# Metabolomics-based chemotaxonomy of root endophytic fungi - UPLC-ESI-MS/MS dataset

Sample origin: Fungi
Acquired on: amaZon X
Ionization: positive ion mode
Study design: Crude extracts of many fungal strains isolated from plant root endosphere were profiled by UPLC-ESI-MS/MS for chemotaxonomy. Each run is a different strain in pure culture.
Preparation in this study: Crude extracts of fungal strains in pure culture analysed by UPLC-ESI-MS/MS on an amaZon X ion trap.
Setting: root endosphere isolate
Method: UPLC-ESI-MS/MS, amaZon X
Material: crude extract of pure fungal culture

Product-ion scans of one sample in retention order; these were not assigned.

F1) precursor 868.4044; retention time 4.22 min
868.4060|72
866.4089|138
852.4169|199
851.5870|143
851.4317|502
850.7852|47
850.5976|164
850.4333|999
723.3596|82
722.3499|115
414.1121|37

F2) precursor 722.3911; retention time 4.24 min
720.3457|63
706.3320|129
705.5499|59
705.3838|402
704.5608|263
704.3278|999
659.0233|34
658.1108|39
633.7417|40
577.2999|33
577.0933|97
576.2484|369
558.2017|39
545.9281|43
415.0629|31
414.1861|116
369.1471|32
342.0222|46

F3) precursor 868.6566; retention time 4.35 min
853.4347|83
852.5626|50
852.4723|387
851.4702|359
850.8510|38
850.6584|115
850.4255|999
831.1164|51
805.1166|39
803.2092|34
799.8345|38
785.0842|35
774.8344|43
723.3262|32
722.2962|100
706.3055|43
704.3689|79
670.0538|80
640.9325|44
639.0767|44
613.9555|62
597.9594|80
457.7719|49
414.0220|48

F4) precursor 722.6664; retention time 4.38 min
706.1501|94
705.8652|232
705.3276|999
704.3645|979
703.2090|78
686.0233|243
678.2486|80
677.9304|780
675.9597|229
675.0844|297
659.5706|99
657.8657|299
621.7094|441
577.1147|163
576.3713|203
576.1780|152
575.2620|244
574.2407|513
560.1469|168
540.8638|83
510.8653|130
510.0517|121
505.9915|149
497.9903|224
473.9910|185
468.8658|211
467.6945|431
437.1165|419
423.8999|130
415.1468|725
413.8664|123
412.0831|73
409.9905|409
396.9281|157
396.1131|82
334.0161|53

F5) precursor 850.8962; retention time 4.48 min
832.1467|64
805.0569|57
706.3498|222
705.5982|37
705.3792|884
704.5302|216
704.3519|999
674.3371|44
654.5844|76
608.9598|40
558.2959|58
397.1811|49
396.9967|48
396.2086|299
395.2719|59
379.1084|73
378.0061|79
337.8969|66

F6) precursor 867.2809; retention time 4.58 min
865.4626|32
851.4797|188
850.6207|115
850.4022|322
820.0214|53
723.3582|440
722.5506|213
722.3292|999
721.6522|49
721.3945|401
720.5816|66
720.3854|634
415.0975|38
414.1154|299
413.8292|33
413.1480|141
412.1047|292
397.1693|31
396.0839|43
380.0518|44

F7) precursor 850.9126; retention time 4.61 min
849.3647|121
848.4280|273
837.3293|62
833.2152|148
831.5621|60
830.7742|104
830.3037|102
806.0593|144
805.8668|107
791.1490|135
789.3962|130
786.2155|275
784.9285|227
779.0850|106
775.9586|64
735.7705|74
729.1794|69
721.2490|90
706.3043|130
705.2584|999
704.3466|579
646.3658|257
641.9595|208
639.8030|115
635.1782|61
620.9282|178
612.0524|68
607.0215|133
595.0297|79
594.9335|302
593.0845|187
530.3035|84
468.8041|93
398.3035|173
396.2096|309
378.2729|107

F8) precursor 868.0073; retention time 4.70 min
866.4493|176
851.4541|70
850.4792|195
724.3668|169
723.5641|73
723.3553|508
722.5840|152
722.3743|999
577.2055|31
576.2205|41
415.1621|75
414.1316|343
396.1199|53
379.1293|46
378.1564|232

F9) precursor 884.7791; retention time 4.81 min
868.6459|47
868.4279|98
867.6456|54
867.4326|556
867.0800|65
866.5883|267
866.4016|999
865.2526|38
864.0667|43
851.5569|33
838.3223|77
740.4069|178
739.4130|77
738.4074|35
738.2534|149
736.2441|55
724.6077|54
723.4292|35
722.2716|142
704.3481|211
675.2715|50
565.0221|36
540.9283|40
540.0269|41
471.2404|53
470.0672|46
431.1160|40
415.0532|33
414.2490|55
414.0522|90
398.1782|64
397.0520|102
396.1250|168
384.4301|34
381.9530|37
368.1344|149

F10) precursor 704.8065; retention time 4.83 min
674.2094|72
569.9285|131
563.3033|73
560.3334|154
560.1450|101
559.3513|179
559.1514|318
558.6877|225
558.4771|205
558.2380|999
537.9595|67
524.3348|68
447.7106|35
397.2128|153
396.2764|120
396.0634|180
378.0533|51
205.9904|45

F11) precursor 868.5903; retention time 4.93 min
866.8043|35
866.5950|75
866.4510|999
852.4036|70
851.4540|401
850.6803|44
850.4491|893
848.2418|35
724.3979|170
723.6000|124
723.3807|388
722.5610|89
722.3608|886
721.3210|65
708.3767|123
707.4575|457
706.5984|83
706.3879|787
704.4279|44
561.2537|67
560.2597|66
560.0497|34
415.3138|32
414.0670|70
399.1413|182
398.3213|31
398.1435|434
397.1243|47
396.1731|49
383.1215|40
381.1070|63
380.1588|87
366.2100|40

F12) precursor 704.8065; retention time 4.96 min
681.7816|57
607.8343|46
586.4594|32
561.3553|30
561.2294|200
560.3730|171
560.2125|900
559.1486|111
558.3098|74
528.0530|42
399.1377|273
398.1477|999
396.1483|48
395.1156|49
380.0782|66
379.1956|73
378.9597|31
378.1506|42
365.0439|51
364.0463|104

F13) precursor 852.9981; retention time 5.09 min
709.3461|48
708.3801|128
707.6852|32
707.3835|762
706.5976|108
706.3963|999
399.1035|79
398.1433|205
380.1703|38

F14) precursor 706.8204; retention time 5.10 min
562.4852|47
562.1849|78
561.4431|40
561.2101|385
560.4061|114
560.2345|999
559.1584|41
399.0917|115
398.1643|320
381.1924|39
380.1772|52

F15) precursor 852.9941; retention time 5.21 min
708.5334|35
708.3698|169
707.5963|107
707.3593|584
706.5906|77
706.3991|999
399.1028|91
398.1592|273

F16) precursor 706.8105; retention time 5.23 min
562.2316|70
561.4438|60
561.2327|342
560.4758|55
560.2510|999
399.1269|81
398.1185|296
380.1097|47

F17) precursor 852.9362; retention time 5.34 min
850.5381|82
709.3547|31
708.5281|32
708.3554|200
707.5956|72
707.3788|775
706.7544|32
706.5729|74
706.3983|999
399.1740|132
398.1590|224

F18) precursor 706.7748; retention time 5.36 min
671.2405|35
562.3268|63
561.2916|480
560.4951|30
560.2600|999
400.3034|33
399.1103|96
398.1387|293
380.0979|32

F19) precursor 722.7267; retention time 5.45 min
706.4499|239
705.4434|229
705.3123|719
704.5433|156
704.2840|999
661.9903|63
655.1464|48
592.2408|86
576.3908|116
576.1429|276
575.4718|31
575.2771|760
574.9926|163
574.0226|144
535.9901|97
528.2406|114
511.9026|105
482.9738|121
456.9589|91
414.2710|67
413.0987|342
379.9142|121
212.9595|75

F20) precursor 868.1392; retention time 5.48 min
866.6205|134
866.4543|746
852.4467|146
851.5989|145
851.3838|509
850.4543|999
838.5564|55
838.3431|79
837.6395|76
837.4285|331
836.6093|87
836.4125|713
822.3455|52
809.4810|73
808.4385|33
781.3152|44
724.3680|38
723.3576|146
722.6146|50
722.3460|313
721.4762|38
720.4655|95
707.3124|34
706.3359|92
414.0757|37
413.1157|32
412.0659|42
399.0873|69
398.1185|62
380.1130|66
352.1168|31

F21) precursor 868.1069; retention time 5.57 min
866.5320|187
866.3354|999
852.2722|145
851.6863|232
851.3918|719
850.4701|367
850.2773|217
836.5497|190
836.2852|120
830.2714|200
822.3331|284
809.4908|254
808.2228|192
763.4282|154
724.6497|159
723.3058|660
722.5015|151
722.4006|856
721.3403|101
720.7422|183
720.2715|127
708.7714|107
707.2228|124
706.5336|345
705.1467|111
621.8665|116
549.0840|122
499.1540|185
425.9905|302
418.9903|122
414.1156|108
412.9906|148
405.8343|155
398.0356|277
380.0868|403
369.8656|107

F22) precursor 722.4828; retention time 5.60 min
720.6567|94
720.5074|644
706.5184|191
705.4070|999
704.4739|325
704.2720|938
701.9246|74
691.2399|58
690.4645|311
690.2372|483
679.2401|103
648.1787|94
639.9592|180
607.1475|139
596.0886|55
585.2405|184
583.2097|138
579.9279|298
576.3213|247
575.3758|144
575.0521|45
565.7412|74
560.3231|65
549.0531|110
495.0532|271
478.8976|169
427.2403|141
414.1786|220
413.0077|284
412.0516|79
398.3343|158
297.8659|118
253.0218|105
232.1771|69
224.9590|220
203.9595|89

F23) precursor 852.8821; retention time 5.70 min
708.3753|221
707.5816|109
707.3434|760
706.6942|72
706.3731|999
696.8987|34
561.2717|38
540.8342|36
399.0779|65
398.1411|216

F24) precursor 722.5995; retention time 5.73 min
707.2127|276
706.3086|98
706.1490|48
705.3760|300
705.1810|542
704.3364|999
702.9611|241
702.6237|147
696.0845|515
691.3718|275
691.2182|306
678.1306|141
662.2682|64
639.9268|150
639.0209|129
636.3633|117
634.1163|228
626.6160|337
623.3347|233
608.1475|159
587.0226|440
575.0856|295
548.1782|219
539.3030|369
425.9257|126
414.1141|111
381.1098|49
380.1495|338
365.2418|639
319.7359|46

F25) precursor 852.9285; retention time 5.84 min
826.3723|48
823.6169|37
805.2137|40
777.2722|43
708.3986|328
707.3911|999
706.5829|70
706.3604|875
692.3343|66
639.8972|89
573.1834|31
561.4233|39
427.0534|31
399.1424|168
398.2903|65
398.1238|226

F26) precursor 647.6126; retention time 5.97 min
631.4338|39
630.2430|333
629.2102|303
620.1489|164
612.1486|49
611.2747|99
605.0250|84
604.2363|615
603.4211|386
603.2151|999
602.2405|54
601.7593|132
601.3020|458
600.8035|61
588.0530|174
586.3346|87
585.5346|201
585.2629|230
575.0925|90
558.2053|274
557.2076|458
546.0531|141
533.9595|68
530.2717|77
527.1467|70
516.0224|85
506.1154|62
483.1476|72
462.1156|67
443.8661|73
430.4903|56
391.6521|67
387.1468|88
382.9588|75
376.9281|78

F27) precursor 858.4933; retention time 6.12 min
841.0255|36
839.2355|73
718.5230|43
701.1475|33
698.1783|67
697.2696|35
696.0916|50
695.2371|86
695.0578|66
693.1129|57
636.1896|43
618.3042|31
617.9107|35
531.0198|41
499.8922|45
480.3660|31
459.9468|48
458.9494|354
457.9246|392
456.9324|999
455.8940|138
454.8944|218
454.4614|35
452.9272|32
417.1470|52
411.0530|34
398.0965|71
397.1313|31
378.9294|80
366.8955|42
354.9434|161
352.9561|107
337.9807|35
311.8373|38
295.0384|34
242.9279|34

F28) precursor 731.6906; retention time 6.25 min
715.3349|66
705.3980|98
688.3661|42
673.3458|421
672.2579|128
671.2513|999
670.9828|170
656.6474|59
648.0840|56
647.2234|40
609.9967|131
571.1796|66
569.0205|37
551.1154|102
533.5222|153
499.0216|59
493.0464|51
478.8035|61
457.9283|128
320.9283|106

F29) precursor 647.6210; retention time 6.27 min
630.2242|122
629.2257|883
628.1154|39
619.2601|198
612.2134|72
605.2031|58
604.3438|70
604.1534|157
603.2784|263
603.1410|999
602.1223|42
601.2397|102
590.2722|30
585.1403|169
584.2424|73
575.1788|98
565.9592|35
559.2724|55
558.3192|73
557.1823|190
537.2717|53
530.1471|52
507.0531|57
500.1848|41
493.0865|40
452.0218|30
446.0530|41
369.9281|31

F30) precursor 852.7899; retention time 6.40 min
835.7737|30
835.2125|35
834.3664|90
833.5220|96
830.2426|69
821.6156|60
816.0535|82
814.9025|43
814.7558|53
808.2407|31
806.2415|69
805.8099|70
803.9274|54
791.1495|51
774.2415|81
770.0215|64
769.5267|159
758.9594|113
731.3659|44
711.3342|56
708.4564|64
708.2077|99
707.4307|113
707.3200|659
706.3281|999
701.1804|78
640.8027|37
618.0530|35
580.3035|35
518.1472|65
469.0879|139
428.0210|30
398.9903|139
398.0893|314
380.2234|80

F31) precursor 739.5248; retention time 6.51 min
722.3195|270
721.2625|999
704.5531|35
663.3372|60
594.3846|44
594.1685|31
593.1594|310
592.8981|38
580.1498|36
579.1485|187
578.7489|45
577.3005|80
576.0953|87
575.2590|46
575.0858|71
574.1501|35
505.0533|30
433.0064|58
431.0439|270
413.1151|227
396.9280|38
395.0705|74
379.9978|45
377.0962|34
271.0462|136
253.9748|31
253.0211|220
206.9493|34

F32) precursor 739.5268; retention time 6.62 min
722.2297|616
721.5605|275
721.2887|999
720.9911|138
720.3696|871
718.5199|72
706.1885|342
705.2205|142
675.0837|168
672.1158|152
656.2415|192
639.3252|93
626.1475|200
608.2141|497
604.0213|87
599.2767|202
593.2098|90
592.3019|294
591.1798|122
574.0221|318
457.0219|108
448.7715|94
425.0546|97
411.9278|101
411.0945|315
394.9903|161
394.1469|98
393.2144|319
354.8638|81
322.9282|156
312.8647|81
284.0843|204
279.0219|102
258.9907|147
252.9887|91
227.0514|76

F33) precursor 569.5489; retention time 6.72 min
511.1438|44
510.1325|301
509.1323|999
352.9566|104

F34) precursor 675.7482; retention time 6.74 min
659.2656|118
659.0571|86
658.3238|388
657.2584|999
656.3654|124
648.3403|68
647.9913|190
647.2497|221
639.3809|104
633.4960|78
633.0464|102
632.2967|278
631.3539|463
631.1511|998
629.2752|433
622.3029|73
614.4322|82
614.1383|68
613.3010|440
612.4556|80
610.2716|85
603.2261|214
586.3358|124
585.2461|387
583.2094|104
573.2404|63
569.2093|69
563.0844|107
561.2406|75
534.1578|328
519.0837|71
518.1473|97
490.2536|77
363.8665|112
233.1151|65
191.9591|78

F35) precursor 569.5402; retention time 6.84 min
515.8341|121
511.2076|34
510.3825|94
510.0830|428
509.0841|999
508.0529|59
500.0843|195
491.0222|331
464.0249|266
463.1780|99
355.0834|63
353.1879|50
352.9590|75
339.8651|77
275.8968|182
265.8961|73
168.9276|68

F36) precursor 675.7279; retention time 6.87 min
659.2963|89
658.3453|140
658.1171|42
657.2861|507
648.3979|88
647.3660|120
639.1796|70
633.3737|60
632.2548|411
631.3884|187
631.2253|999
630.2335|47
629.1718|63
614.2798|129
613.1577|73
603.2726|40
595.0812|50
594.1089|287
593.9159|232
587.4282|88
586.2115|53
585.1753|199
569.3048|55
534.2229|54
530.0221|69
528.2717|46
519.3347|66
504.1154|54
493.7415|42
490.2778|38
490.0533|39
473.0493|109
444.1467|41
347.0530|70
310.1158|53
306.8344|56

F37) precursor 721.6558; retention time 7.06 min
705.2916|207
704.2932|703
703.5370|154
703.2875|999
691.0538|66
689.4278|94
685.3686|150
677.5843|124
675.1190|61
664.1152|50
659.3967|80
651.8433|94
642.4015|80
641.9909|66
640.7725|71
640.1220|246
629.9908|96
607.9291|69
605.2722|155
575.2755|59
564.3029|90
505.1780|102
413.0637|167
398.0217|76
396.1484|63
395.7297|111
395.1157|378
378.9911|54
377.1359|383
359.0461|271
321.0534|56
304.9910|129
302.1469|85
281.9492|101
271.0372|160
243.0216|48

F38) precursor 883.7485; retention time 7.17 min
865.2872|549
864.3342|79
863.7101|107
863.0941|374
848.0621|124
825.4598|90
821.3025|96
809.0292|171
801.8339|122
767.9597|89
737.2222|178
720.4300|118
703.3967|123
701.1207|83
690.1154|108
667.3031|127
639.3380|170
618.6786|95
603.4592|133
597.9591|121
592.2129|199
591.3656|116
591.1990|635
574.0669|306
548.8683|110
495.9902|77
430.9593|129
430.0510|323
429.1573|999
413.0031|144
411.9882|132
411.1148|252
410.9034|117
401.1777|98
355.0252|508
293.0480|240

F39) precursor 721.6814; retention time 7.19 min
705.3767|337
704.2802|224
703.9910|394
703.4755|274
703.3204|999
701.8347|617
685.4019|194
676.0687|772
663.1470|270
653.0843|424
639.7408|526
638.0846|322
635.1778|209
630.1422|319
608.0530|424
578.8346|499
561.3336|224
558.9905|257
539.1168|351
484.8925|380
482.9629|579
481.7100|401
476.8343|247
466.0533|244
423.3031|200
414.0962|730
412.9592|241
412.1570|333
395.0565|297
378.1194|478
376.9590|195
375.8969|434
336.0848|206
283.8970|302
277.0530|417
231.0529|282

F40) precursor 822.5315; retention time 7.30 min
618.0355|250
600.9576|37
600.0668|120
599.8109|64
528.9061|50
527.9114|254
498.9201|305
497.9551|999
413.7958|32
395.7807|145
377.7522|45
293.7925|183
275.8082|207
